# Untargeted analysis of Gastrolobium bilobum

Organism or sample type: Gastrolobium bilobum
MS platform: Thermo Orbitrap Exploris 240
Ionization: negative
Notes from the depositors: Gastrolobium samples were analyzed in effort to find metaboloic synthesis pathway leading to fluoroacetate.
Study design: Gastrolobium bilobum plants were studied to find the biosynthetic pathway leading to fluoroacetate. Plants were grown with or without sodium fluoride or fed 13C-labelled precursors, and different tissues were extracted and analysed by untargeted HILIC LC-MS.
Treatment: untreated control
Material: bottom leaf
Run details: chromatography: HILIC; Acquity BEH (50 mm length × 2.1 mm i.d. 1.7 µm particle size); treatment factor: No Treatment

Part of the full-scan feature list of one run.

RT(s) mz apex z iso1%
61 318.9319 1.4e5 - -
61 61.9892 1.4e5 - -
62 86.0329 1.2e5 - -
62 238.0094 1.2e5 - -
62 117.0193 2.8e5 - -
62 113.9911 1.5e5 - -
62 415.0131 2.6e5 - -
62 115.0037 2.2e5 - -
62 209.9893 1.7e5 - -
62 227.0550 3.0e5 - -
62 308.9555 2.7e5 - -
62 253.9389 2.3e5 - -
62 182.9701 3.7e5 - -
62 418.9554 1.8e5 - -
62 426.9518 1.6e5 - -
62 371.0652 1.4e5 - -
62 309.0463 4.4e5 - -
62 435.9581 2.8e5 - -
62 226.7611 1.9e5 - -
62 166.9962 5.8e5 - -
62 112.0121 3.1e5 - -
62 288.9566 2.7e5 - -
62 367.0882 2.2e5 - -
62 189.0040 1.7e5 - -
62 324.9583 1.3e5 - -
62 67.7370 1.2e5 - -
63 83.0138 4.6e5 - -
63 239.0295 3.7e5 - -
63 272.9245 3.5e5 - -
63 212.9793 1.5e5 - -
63 368.0444 1.5e5 - -
63 156.9754 1.4e5 - -
63 430.9872 2.7e5 - -
63 190.0357 3.7e5 - -
63 290.9545 3.3e5 - -
63 78.9177 3.1e5 - -
63 221.0188 1.7e5 - -
63 59.0133 1.4e5 - -
63 56.7494 1.0e5 - -
63 256.9705 3.6e5 - -
63 73.0295 3.6e5 - -
63 357.0048 2.8e5 - -
63 307.0172 2.6e5 - -
63 517.2111 2.0e5 - -
63 669.1307 5.5e5 - -
63 503.1955 2.2e5 - -
63 80.9156 2.2e5 - -
63 448.9606 1.8e5 - -
63 220.7667 4.6e5 - -
63 425.0031 2.9e5 - -
63 120.0315 2.9e5 - -
64 331.9478 5.3e5 - -
64 101.0244 3.7e5 - -
64 272.0259 3.3e5 - -
64 197.0067 2.1e5 - -
64 230.9978 2.9e5 - -
64 554.9963 2.3e5 - -
64 337.0778 3.1e5 - -
64 63.5043 1.3e5 - -
64 180.8129 3.8e5 - -
64 183.9919 1.8e5 - -
64 405.0061 2.1e5 - -
64 670.1342 1.4e5 - -
64 176.8173 3.8e5 - -
64 356.0127 3.6e5 - -
64 245.0072 2.6e5 - -
64 397.0446 1.7e5 - -
64 59.0134 1.4e5 - -
64 147.0299 5.5e5 - -
64 202.0726 1.5e5 - -
65 93.0079 5.0e5 - -
65 174.0169 4.8e5 - -
65 348.0151 1.4e5 - -
65 410.0214 3.0e5 - -
65 250.0027 3.0e5 - -
65 275.0407 1.8e5 - -
65 177.0404 3.5e5 - -
65 150.0560 2.3e5 - -
65 382.0628 2.0e5 - -
65 337.0188 1.1e5 - -
65 375.0157 1.1e5 - -
66 280.0310 2.5e5 - -
66 322.1143 1.4e5 - -
66 368.0622 2.0e5 - -
66 351.0570 1.6e5 - -
66 263.0393 1.0e5 - -
66 159.0299 1.6e5 - -
66 339.1047 1.5e5 - -
66 336.9990 3.2e5 - -
66 364.0523 3.2e5 - -
66 291.0351 1.3e5 - -
66 371.0655 9.3e4 - -
66 87.0089 6.3e4 - -
67 353.1089 2.0e5 - -
67 68.0016 1.4e5 - -
67 163.0248 1.2e5 - -
67 257.9867 8.8e4 - -
67 304.0286 8.3e4 - -
67 281.0513 2.1e5 - -
67 173.0456 1.4e5 - -
